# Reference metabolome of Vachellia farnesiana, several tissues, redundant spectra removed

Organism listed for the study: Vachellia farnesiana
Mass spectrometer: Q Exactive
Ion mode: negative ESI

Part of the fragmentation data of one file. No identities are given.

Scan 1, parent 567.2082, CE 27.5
{"mz": [59.0125, 83.0126, 135.0442, 136.0475, 179.0342, 183.1018, 225.1129, 243.1235, 523.2184], "height": [12, 4, 100, 4, 10, 6, 6, 5, 25]}

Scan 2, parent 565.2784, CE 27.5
{"mz": [56.9786, 59.0125, 78.9578, 116.9123, 137.0961, 168.8109, 173.0445, 210.0192, 227.0592, 269.0704, 293.2126, 295.0863, 309.0993, 347.1557, 406.6536, 478.7636, 565.2809], "height": [16, 100, 36, 20, 46, 18, 28, 16, 18, 46, 25, 20, 17, 19, 16, 22, 31]}

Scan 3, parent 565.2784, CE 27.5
{"mz": [59.0124, 61.9869, 66.0630, 71.0126, 78.9577, 93.9853, 96.9591, 102.9473, 217.0025, 235.1674, 253.0933, 275.2015, 291.1952, 293.2112, 299.0461, 479.9372, 565.2788], "height": [100, 59, 19, 20, 40, 17, 29, 18, 45, 20, 34, 30, 21, 62, 34, 21, 95]}

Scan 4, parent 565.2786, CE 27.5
{"mz": [59.0125, 71.0123, 78.9578, 96.9590, 117.8740, 217.0023, 253.0934, 284.3442, 293.2121, 311.9599, 419.3133, 565.2786], "height": [94, 28, 34, 37, 24, 34, 58, 24, 87, 27, 28, 100]}

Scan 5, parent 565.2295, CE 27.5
{"mz": [59.0125, 71.0125, 73.0282, 85.0282, 101.0232, 113.0232, 121.0284, 122.0363, 147.0442, 165.0548, 313.1443, 343.1549, 346.1419, 361.1655, 362.1685, 505.2077, 506.2112, 523.2183], "height": [41, 24, 7, 16, 9, 12, 16, 12, 10, 25, 7, 10, 9, 58, 7, 100, 16, 41]}

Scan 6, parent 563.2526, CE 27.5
{"mz": [71.0125, 78.9846, 79.9561, 80.9639, 85.0280, 87.0074, 94.9796, 101.0231, 106.9796, 122.9746, 125.0236, 134.9743, 148.9904, 152.9855, 164.9857, 225.0068, 563.2529], "height": [9, 7, 10, 77, 4, 3, 19, 3, 3, 5, 5, 5, 6, 6, 12, 17, 100]}

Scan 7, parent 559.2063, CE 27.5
{"mz": [71.0125, 73.0281, 78.9847, 79.9561, 80.9639, 85.0283, 94.9796, 101.0232, 122.9747, 125.0236, 134.9748, 148.9905, 152.9854, 164.9854, 182.9959, 209.1174, 225.0070, 559.2066], "height": [6, 2, 5, 9, 59, 3, 14, 2, 4, 3, 4, 4, 6, 9, 2, 3, 15, 100]}

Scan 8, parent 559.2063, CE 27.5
{"mz": [59.0124, 71.0125, 78.9846, 79.9561, 80.9639, 85.0283, 94.9796, 96.9590, 101.0231, 134.9747, 148.9905, 152.9855, 164.9854, 191.0348, 191.0536, 225.0069, 353.0664, 559.2076], "height": [4, 7, 5, 8, 54, 3, 13, 3, 3, 4, 5, 5, 11, 4, 3, 18, 4, 100]}

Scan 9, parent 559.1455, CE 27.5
{"mz": [59.0125, 63.0226, 65.0020, 83.0126, 107.0127, 125.0234, 151.0027, 152.0107, 169.0134, 178.9978, 215.0708, 271.0609, 300.0269, 353.0666, 379.0826, 397.0925, 398.0958, 559.1446], "height": [21, 9, 10, 10, 20, 15, 73, 18, 13, 100, 25, 8, 11, 22, 9, 69, 9, 56]}

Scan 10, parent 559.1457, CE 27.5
{"mz": [59.0125, 63.0227, 65.0019, 71.0126, 83.0125, 107.0127, 125.0234, 151.0027, 152.0106, 169.0134, 178.9977, 215.0708, 300.0274, 353.0663, 379.0818, 397.0925, 398.0956, 559.1451], "height": [24, 9, 10, 9, 11, 22, 15, 73, 17, 15, 100, 26, 10, 26, 12, 76, 9, 75]}

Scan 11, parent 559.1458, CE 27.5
{"mz": [59.0125, 65.0019, 71.0125, 83.0126, 107.0127, 124.0156, 151.0028, 152.0107, 169.0134, 173.0449, 178.9978, 191.0555, 333.0766, 353.0665, 361.0717, 378.0740, 379.0821, 559.1455], "height": [31, 12, 14, 10, 18, 10, 100, 25, 24, 18, 38, 11, 27, 96, 69, 14, 42, 96]}

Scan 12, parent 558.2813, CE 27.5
{"mz": [78.9578, 140.0107, 152.9951, 196.0373, 279.2328, 280.2363, 476.2781, 477.2807], "height": [36, 7, 6, 16, 100, 7, 59, 7]}

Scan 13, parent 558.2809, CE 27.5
{"mz": [78.9577, 196.0371, 279.2327, 280.2361, 476.2778], "height": [14, 5, 100, 9, 30]}

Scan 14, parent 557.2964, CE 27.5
{"mz": [59.0124, 69.0332, 83.0490, 125.0962, 151.1118, 161.0960, 163.1120, 179.1068, 197.1176, 209.1176, 210.1203, 227.1277, 241.1078, 297.1348, 315.1445, 525.2702, 526.2729, 557.2938], "height": [9, 8, 6, 5, 5, 10, 6, 27, 88, 71, 4, 9, 10, 5, 14, 100, 16, 5]}

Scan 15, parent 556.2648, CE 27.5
{"mz": [78.9577, 196.0368, 277.2171, 278.2205, 474.2624, 475.2659], "height": [28, 4, 100, 9, 38, 5]}

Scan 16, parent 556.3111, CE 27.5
{"mz": [59.0125, 78.9578, 241.2169, 253.0925, 277.2170, 278.2209], "height": [4, 4, 5, 18, 100, 9]}

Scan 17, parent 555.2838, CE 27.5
{"mz": [71.0125, 78.9846, 79.9560, 80.9639, 85.0283, 87.0077, 94.9796, 101.0234, 122.9747, 125.0232, 134.9746, 148.9903, 152.9853, 164.9853, 206.9957, 225.0069, 255.2331, 555.2838], "height": [7, 5, 8, 59, 3, 3, 13, 3, 4, 3, 4, 5, 6, 8, 3, 17, 3, 100]}

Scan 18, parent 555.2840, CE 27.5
{"mz": [71.0125, 78.9845, 79.9560, 80.9639, 85.0283, 87.0074, 94.9796, 106.9794, 122.9745, 125.0234, 134.9747, 148.9904, 152.9853, 164.9853, 225.0067, 299.0446, 555.2839], "height": [7, 5, 9, 62, 3, 3, 13, 3, 3, 4, 5, 6, 5, 12, 16, 3, 100]}

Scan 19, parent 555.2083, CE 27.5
{"mz": [59.0125, 71.0125, 73.0282, 83.0126, 96.9589, 101.0232, 108.0205, 123.0441, 139.1118, 152.0106, 167.0341, 168.0376, 183.1019, 225.1127, 243.1234, 327.1443, 387.1656, 555.2042], "height": [13, 6, 5, 7, 9, 4, 29, 14, 6, 58, 100, 4, 11, 12, 12, 5, 11, 7]}

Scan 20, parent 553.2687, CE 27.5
{"mz": [71.0125, 78.9846, 79.9560, 80.9639, 94.9796, 96.9588, 101.0232, 122.9747, 134.9747, 148.9904, 152.9850, 164.9854, 206.9962, 225.0069, 253.2170, 279.2328, 504.3092, 553.2684], "height": [7, 6, 9, 73, 16, 5, 3, 6, 5, 7, 8, 12, 3, 19, 4, 33, 11, 100]}

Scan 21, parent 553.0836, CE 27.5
{"mz": [59.0125, 71.0126, 109.0283, 139.0025, 151.0028, 154.9979, 177.0183, 178.9976, 203.0342, 215.0344, 231.0289, 243.0293, 259.0246, 287.0199, 300.0282, 315.0152, 331.0083, 520.0848], "height": [69, 32, 35, 31, 32, 37, 24, 40, 31, 32, 34, 27, 33, 100, 28, 54, 48, 25]}

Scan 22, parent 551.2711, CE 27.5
{"mz": [59.0125, 71.0125, 73.0282, 85.0283, 96.9587, 101.0232, 113.0232, 134.0603, 137.0238, 138.0188, 255.1136, 256.1168, 267.1129, 268.1170, 403.1858, 507.1957, 507.2802, 508.2843], "height": [100, 12, 5, 6, 7, 9, 5, 9, 5, 9, 7, 7, 7, 7, 7, 33, 63, 9]}

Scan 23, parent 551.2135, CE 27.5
{"mz": [59.0125, 83.0125, 119.0491, 139.1117, 163.0391, 183.1019, 225.1127, 243.1232, 387.1656, 551.2130], "height": [7, 5, 100, 5, 60, 7, 9, 8, 7, 28]}

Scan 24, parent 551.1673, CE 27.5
{"mz": [59.0125, 60.0159, 71.0126, 122.0601, 134.0602, 152.0708, 212.1075, 224.1075, 256.0975, 268.0976, 331.1813, 359.1763, 403.1655, 419.1977, 463.1871, 490.3463, 507.1770, 508.1804], "height": [100, 6, 6, 7, 36, 6, 20, 9, 10, 8, 6, 26, 7, 9, 9, 10, 83, 14]}

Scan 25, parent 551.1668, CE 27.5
{"mz": [59.0125, 119.0491, 122.0601, 134.0601, 163.0390, 182.0606, 191.0551, 212.1076, 224.1073, 331.1813, 359.1764, 360.1783, 403.1662, 419.1974, 420.2005, 447.1744, 463.1878, 507.1937], "height": [75, 35, 11, 69, 19, 8, 9, 33, 20, 12, 100, 13, 9, 70, 10, 10, 22, 14]}

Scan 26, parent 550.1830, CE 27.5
{"mz": [59.0125, 106.0650, 122.0601, 134.0601, 152.0708, 212.1074, 252.0901, 255.1136, 267.1137, 281.1294, 374.1867, 402.1820, 428.1631, 446.1714, 462.2029, 464.1809, 506.1932, 507.1963], "height": [47, 6, 9, 28, 7, 9, 7, 34, 29, 7, 5, 15, 4, 10, 7, 5, 100, 17]}

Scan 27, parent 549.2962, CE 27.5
{"mz": [96.9589], "height": [100]}

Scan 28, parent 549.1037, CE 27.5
{"mz": [121.0284, 165.0184, 549.1036], "height": [100, 52, 26]}

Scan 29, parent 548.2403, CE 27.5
{"mz": [59.0125, 71.0126, 72.0441, 74.0234, 85.0283, 93.0333, 101.0232, 113.0234, 116.0495, 119.0491, 135.0441, 163.0391, 180.0659, 191.0554, 203.0820, 488.3294, 506.3436, 548.2394], "height": [51, 9, 6, 21, 5, 5, 5, 5, 13, 12, 8, 5, 14, 4, 6, 9, 5, 100]}

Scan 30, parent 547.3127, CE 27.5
{"mz": [59.0125, 251.2014, 252.2048, 253.0924], "height": [18, 100, 8, 15]}

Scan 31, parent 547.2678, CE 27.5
{"mz": [59.0125, 71.0125, 89.0231, 93.0333, 101.0232, 129.0908, 161.0444, 173.0449, 181.1224, 197.1175, 199.1332, 211.1333, 253.0925, 293.2122, 311.2226, 312.2262], "height": [13, 7, 6, 5, 7, 4, 4, 7, 4, 6, 4, 16, 30, 10, 100, 7]}

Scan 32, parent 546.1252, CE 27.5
{"mz": [137.0234, 151.0029, 162.0187, 164.0345, 177.0183, 191.0554, 204.0295, 227.0347, 255.0297, 283.0244, 301.0350, 306.0406, 323.0433, 324.0509, 341.0537, 505.0987, 528.1147, 546.1251], "height": [15, 27, 19, 21, 22, 13, 19, 13, 26, 16, 31, 20, 25, 51, 33, 19, 19, 100]}

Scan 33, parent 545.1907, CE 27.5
{"mz": [71.0124, 78.9845, 79.9560, 80.9639, 85.0283, 94.9796, 96.9590, 106.9794, 122.9749, 134.9748, 148.9903, 152.9852, 164.9855, 191.0551, 206.9960, 225.0068, 501.1649, 545.1907], "height": [6, 4, 8, 47, 4, 13, 6, 3, 3, 3, 4, 5, 7, 5, 4, 17, 12, 100]}

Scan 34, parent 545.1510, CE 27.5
{"mz": [59.0125, 80.9639, 107.0491, 121.0285, 135.0443, 179.0342, 180.0376], "height": [6, 4, 13, 4, 5, 100, 5]}

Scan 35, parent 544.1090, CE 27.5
{"mz": [151.0028, 173.0447, 191.0552, 199.0396, 243.0299, 255.0293, 271.0247, 272.0296, 294.0413, 299.0195, 300.0249, 301.0341, 322.0349, 324.0509, 339.0381, 340.0449, 504.0908, 544.1098], "height": [9, 7, 10, 5, 7, 5, 43, 5, 7, 100, 11, 7, 11, 11, 32, 12, 24, 44]}

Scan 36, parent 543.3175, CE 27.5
{"mz": [59.0125, 71.0125, 73.0282, 83.0126, 85.0282, 89.0231, 101.0232, 113.0233, 119.0339, 135.0441, 161.0447], "height": [100, 31, 26, 8, 8, 9, 25, 20, 4, 4, 8]}

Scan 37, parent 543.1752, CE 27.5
{"mz": [59.0125, 71.0125, 78.9846, 79.9560, 80.9639, 94.9796, 96.9588, 101.0232, 122.9747, 125.0232, 134.9747, 148.9902, 152.9853, 164.9854, 191.0556, 225.0069, 525.1642, 543.1735], "height": [9, 15, 9, 35, 100, 23, 44, 6, 9, 6, 8, 8, 9, 16, 6, 43, 39, 56]}

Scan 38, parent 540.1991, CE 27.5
{"mz": [59.0125, 71.0125, 75.0076, 85.0281, 89.0233, 96.9588, 101.0232, 122.0601, 152.0708, 191.0556, 212.1075, 255.1138, 267.1137, 377.2903, 378.2921, 420.1920, 464.1823, 465.1866], "height": [28, 14, 6, 7, 9, 6, 9, 30, 53, 8, 13, 47, 18, 10, 5, 19, 100, 14]}

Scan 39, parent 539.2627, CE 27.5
{"mz": [59.0125, 61.9868, 71.0124, 78.9578, 96.9588, 152.9950, 171.1019, 174.9913, 197.1181, 211.1338, 217.0021, 227.0324, 245.0413, 293.2121, 311.2228, 312.2253, 374.9913, 539.2613], "height": [25, 3, 6, 36, 6, 36, 7, 4, 12, 10, 15, 5, 4, 11, 44, 6, 13, 100]}

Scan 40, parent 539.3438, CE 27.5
{"mz": [57.0332, 59.0125, 71.0125, 73.0281, 85.0282, 89.0231, 101.0232, 101.0596, 113.0233, 119.0339, 122.0601, 152.0707, 187.1330, 255.1135, 377.2904, 420.1922, 464.1826, 539.3432], "height": [7, 42, 30, 6, 10, 24, 22, 5, 12, 10, 6, 12, 5, 11, 31, 8, 14, 100]}

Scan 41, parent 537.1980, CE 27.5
{"mz": [59.0125, 71.0125, 72.9917, 85.0282, 89.0232, 96.9590, 101.0232, 113.0232, 119.0338, 146.0365, 161.0597, 162.0313, 164.0471, 177.0548, 179.0550, 179.0704, 191.0549, 305.1067], "height": [90, 68, 8, 15, 100, 46, 37, 25, 34, 44, 14, 77, 28, 59, 11, 48, 9, 13]}

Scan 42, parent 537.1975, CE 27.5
{"mz": [59.0124, 87.0439, 134.0363, 137.0234, 137.0962, 149.0599, 155.1068, 178.0263, 193.0499, 194.0536, 199.0969, 241.1078, 283.1184, 343.1389, 537.1974], "height": [15, 8, 64, 12, 5, 21, 25, 40, 100, 5, 29, 10, 17, 8, 11]}

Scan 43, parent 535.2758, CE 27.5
{"mz": [59.0125, 71.0125, 73.0282, 85.0281, 89.0231, 93.0333, 96.9588, 101.0233, 113.0233, 119.0492, 137.0237, 163.0391, 191.0552, 355.2489, 373.2591, 431.2658, 449.2735, 475.2946], "height": [100, 29, 19, 15, 11, 8, 10, 17, 11, 81, 11, 78, 9, 8, 24, 18, 10, 10]}

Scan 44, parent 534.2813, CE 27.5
{"mz": [78.9577, 140.0109, 196.0372, 255.2326, 256.2361, 452.2780, 453.2812], "height": [26, 5, 14, 100, 8, 54, 7]}

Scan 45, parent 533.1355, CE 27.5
{"mz": [57.0332, 85.0282, 87.0075, 129.0183, 147.0288, 191.0197, 191.0554], "height": [5, 12, 17, 9, 7, 9, 100]}

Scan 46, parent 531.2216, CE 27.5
{"mz": [59.0125, 71.0126, 73.0283, 85.0283, 89.0232, 93.0333, 96.9588, 101.0234, 113.0231, 137.0234, 173.0444, 180.0659, 181.0690, 191.0553, 209.1172, 222.0767, 303.2176, 451.2169], "height": [100, 37, 17, 23, 20, 17, 25, 20, 18, 19, 18, 24, 15, 52, 31, 12, 12, 40]}

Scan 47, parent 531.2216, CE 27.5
{"mz": [59.0125, 71.0126, 73.0283, 85.0283, 89.0232, 93.0333, 96.9588, 101.0234, 113.0231, 137.0234, 173.0444, 180.0659, 181.0690, 191.0553, 209.1172, 222.0767, 303.2176, 451.2169], "height": [100, 37, 17, 23, 20, 17, 25, 20, 18, 19, 18, 24, 15, 52, 31, 12, 12, 40]}

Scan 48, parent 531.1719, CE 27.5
{"mz": [59.0125, 71.0125, 73.0282, 83.0126, 85.0282, 87.0075, 89.0232, 93.0334, 101.0232, 111.0440, 113.0232, 121.0285, 127.0393, 137.0235, 149.0234, 165.0183, 173.0448, 191.0554], "height": [100, 24, 16, 6, 16, 8, 9, 22, 15, 5, 9, 8, 7, 9, 8, 6, 23, 98]}

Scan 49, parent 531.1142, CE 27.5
{"mz": [59.0125, 71.0127, 85.0283, 93.0335, 96.9589, 109.0284, 147.0442, 159.0441, 191.0553, 229.0137, 267.0660, 277.0505, 293.0462, 295.0609, 339.0506, 340.0543, 357.0974, 531.1107], "height": [15, 7, 11, 8, 7, 16, 11, 13, 67, 35, 18, 13, 6, 21, 100, 11, 10, 13]}

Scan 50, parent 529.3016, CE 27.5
{"mz": [59.0125, 71.0125, 89.0232, 101.0232, 161.0448, 191.0551, 195.1384, 223.1336, 253.0925, 275.2014, 293.2121, 294.2156], "height": [11, 7, 7, 7, 4, 7, 10, 6, 35, 6, 100, 10]}

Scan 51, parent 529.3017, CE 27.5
{"mz": [59.0125, 71.0125, 89.0232, 101.0232, 113.0233, 161.0447, 235.1700, 253.0926, 275.2014, 276.2048, 293.2122, 294.2153], "height": [17, 9, 9, 11, 5, 4, 53, 41, 69, 7, 100, 10]}

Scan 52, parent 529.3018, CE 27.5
{"mz": [59.0125, 101.0232, 113.0960, 253.0926, 293.2121, 294.2155], "height": [5, 5, 12, 17, 100, 10]}

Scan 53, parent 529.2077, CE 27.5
{"mz": [59.0125, 71.0126, 87.0076, 93.0334, 111.0440, 133.0289, 134.0363, 135.0443, 173.0448, 177.1277, 178.0267, 179.0340, 183.1020, 253.0927, 275.2014, 293.2122, 355.1549, 529.2059], "height": [15, 9, 10, 54, 10, 8, 47, 35, 45, 13, 15, 8, 15, 26, 9, 100, 58, 16]}

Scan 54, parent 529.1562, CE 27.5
{"mz": [67.0176, 85.0282, 87.0075, 93.0333, 111.0442, 134.0364, 173.0446, 178.0262, 191.0554, 193.0500, 367.1031, 409.1135, 529.1560], "height": [9, 5, 15, 58, 7, 15, 20, 9, 100, 19, 22, 5, 72]}

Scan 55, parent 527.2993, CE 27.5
{"mz": [70.0498, 78.9578, 89.9381, 111.8753, 122.9754, 152.9948, 157.8349, 197.0212, 249.7278, 255.2325, 256.2364, 269.7410, 307.0536, 392.9263, 413.0914, 423.1429, 527.2986], "height": [24, 39, 5, 5, 5, 70, 5, 28, 5, 100, 7, 5, 6, 6, 5, 5, 75]}

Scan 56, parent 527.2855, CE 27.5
{"mz": [59.0125, 71.0125, 101.0232, 121.1010, 125.0959, 185.1176, 253.0923, 291.1965, 292.2000], "height": [7, 5, 4, 6, 5, 7, 16, 100, 10]}

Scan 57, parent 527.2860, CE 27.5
{"mz": [59.0125, 71.0125, 101.0232, 111.0804, 195.1384, 253.0925, 291.1964, 292.1998], "height": [7, 4, 4, 8, 5, 17, 100, 10]}

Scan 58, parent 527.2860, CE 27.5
{"mz": [59.0125, 71.0125, 101.0232, 111.0804, 195.1384, 253.0925, 291.1964, 292.1998], "height": [7, 4, 4, 8, 5, 17, 100, 10]}

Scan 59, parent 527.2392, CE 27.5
{"mz": [78.9578, 110.9844, 167.0108, 185.0215, 277.2172, 278.2205, 445.2363, 446.2395], "height": [9, 6, 4, 5, 100, 12, 27, 5]}

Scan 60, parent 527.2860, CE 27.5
{"mz": [59.0125, 71.0125, 72.9916, 75.0074, 78.9577, 85.0282, 87.0075, 89.0231, 95.0126, 99.0075, 113.0232, 152.9948, 175.0238, 249.0615, 267.0719, 277.2170, 278.2203, 527.2860], "height": [16, 25, 6, 24, 7, 27, 8, 7, 7, 13, 43, 20, 7, 10, 10, 80, 6, 100]}

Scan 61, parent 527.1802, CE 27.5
{"mz": [59.0125, 71.0125, 73.0281, 78.9846, 79.9560, 80.9639, 94.9795, 101.0232, 122.9746, 125.0234, 134.9745, 148.9905, 152.9854, 164.9854, 206.9963, 209.1174, 225.0068, 527.1799], "height": [3, 5, 3, 5, 8, 52, 13, 4, 4, 4, 4, 5, 6, 9, 3, 3, 19, 100]}

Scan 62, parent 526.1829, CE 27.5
{"mz": [80.9640, 94.9796, 112.0391, 122.0601, 123.0315, 124.0394, 132.0447, 134.0602, 138.0551, 152.0708, 184.0607, 225.0070, 297.1248, 299.1399, 438.2039, 464.1826, 482.1932, 483.1966], "height": [27, 7, 7, 26, 11, 11, 9, 100, 39, 63, 8, 10, 14, 50, 8, 20, 62, 9]}

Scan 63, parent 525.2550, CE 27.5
{"mz": [59.0125, 71.0125, 72.9918, 73.0282, 78.9578, 85.0283, 87.0075, 89.0232, 93.0334, 101.0232, 113.0234, 131.0340, 135.0441, 149.0446, 166.0266, 173.0450, 181.0499, 191.0554], "height": [96, 64, 7, 11, 6, 12, 7, 100, 6, 56, 14, 38, 6, 95, 10, 7, 15, 34]}

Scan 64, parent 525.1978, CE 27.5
{"mz": [59.0125, 71.0126, 87.0439, 109.0284, 109.0648, 119.0493, 121.0285, 135.0443, 137.0598, 137.0961, 155.1068, 181.0499, 191.0549, 199.0968, 241.1080, 283.1187, 343.1397, 525.1973], "height": [33, 5, 11, 12, 8, 9, 11, 10, 49, 10, 50, 100, 6, 39, 11, 21, 13, 74]}

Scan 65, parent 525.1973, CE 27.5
{"mz": [59.0125, 93.0333, 137.0234], "height": [5, 51, 100]}

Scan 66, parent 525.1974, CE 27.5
{"mz": [59.0126, 73.0282, 83.0126, 93.0334, 137.0234, 139.1119, 183.1019, 225.1128, 243.1235, 327.1442, 387.1661, 450.1669, 525.1985], "height": [10, 4, 7, 89, 100, 5, 11, 13, 11, 4, 12, 4, 22]}

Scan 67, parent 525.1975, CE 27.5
{"mz": [59.0125, 71.0125, 72.9918, 85.0282, 87.0439, 93.0334, 101.0233, 119.0492, 135.0442, 137.0959, 155.1068, 163.0392, 173.0449, 181.0499, 191.0558, 199.0968, 283.1186, 525.1976], "height": [12, 7, 10, 4, 7, 15, 5, 27, 26, 5, 25, 38, 4, 62, 5, 12, 7, 100]}

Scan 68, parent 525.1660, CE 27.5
{"mz": [59.0125, 71.0125, 78.9846, 79.9560, 80.9639, 94.9796, 96.9589, 101.0232, 122.9747, 134.9748, 148.9905, 152.9854, 155.1068, 159.0442, 164.9854, 225.0069, 225.1126, 525.1635], "height": [7, 9, 5, 8, 53, 13, 10, 4, 5, 4, 5, 7, 6, 7, 11, 20, 4, 100]}

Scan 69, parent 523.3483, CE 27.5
{"mz": [57.0333, 59.0125, 71.0125, 73.0282, 83.0126, 85.0282, 101.0232, 111.0076, 113.0233, 119.0492, 135.0441, 155.1068, 179.0341, 199.0970, 283.1186, 361.2959, 479.1910, 523.3487], "height": [4, 17, 24, 9, 6, 15, 20, 5, 9, 4, 52, 5, 14, 7, 4, 18, 9, 100]}

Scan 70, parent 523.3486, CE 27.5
{"mz": [57.0332, 59.0125, 71.0125, 72.9917, 73.0282, 83.0126, 85.0282, 89.0231, 99.0076, 101.0232, 113.0232, 119.0341, 119.0489, 135.0442, 161.0447, 191.0553, 361.2959, 523.3487], "height": [4, 30, 39, 4, 8, 5, 16, 14, 4, 23, 14, 4, 3, 9, 6, 4, 22, 100]}

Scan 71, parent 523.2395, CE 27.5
{"mz": [59.0125, 71.0125, 73.0282, 85.0281, 89.0231, 101.0233, 113.0235, 135.0654, 139.1118, 155.1068, 181.1223, 183.1019, 199.0968, 225.1129, 227.1280, 253.0926, 505.2293, 523.2404], "height": [52, 14, 7, 7, 9, 11, 5, 6, 34, 36, 11, 34, 21, 12, 7, 6, 7, 100]}

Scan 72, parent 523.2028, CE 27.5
{"mz": [59.0125, 71.0125, 73.0282, 85.0283, 87.0438, 89.0231, 96.9589, 101.0232, 137.0960, 155.1068, 156.1104, 179.0555, 199.0969, 241.1075, 305.1058, 523.2036], "height": [14, 8, 6, 4, 5, 4, 13, 6, 14, 84, 5, 4, 43, 14, 5, 100]}

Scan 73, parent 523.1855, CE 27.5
{"mz": [59.0125, 71.0125, 78.9846, 79.9560, 80.9639, 85.0282, 89.0232, 94.9796, 101.0232, 122.9747, 134.9748, 135.0441, 148.9904, 152.9854, 164.9853, 225.0070, 361.2961, 523.1851], "height": [19, 16, 6, 10, 63, 6, 6, 15, 9, 5, 5, 11, 6, 7, 12, 18, 6, 100]}

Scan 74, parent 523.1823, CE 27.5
{"mz": [59.0125, 135.0442, 136.0476, 155.1068, 179.0342, 180.0378, 199.0968, 523.1816], "height": [7, 100, 5, 5, 90, 4, 7, 15]}
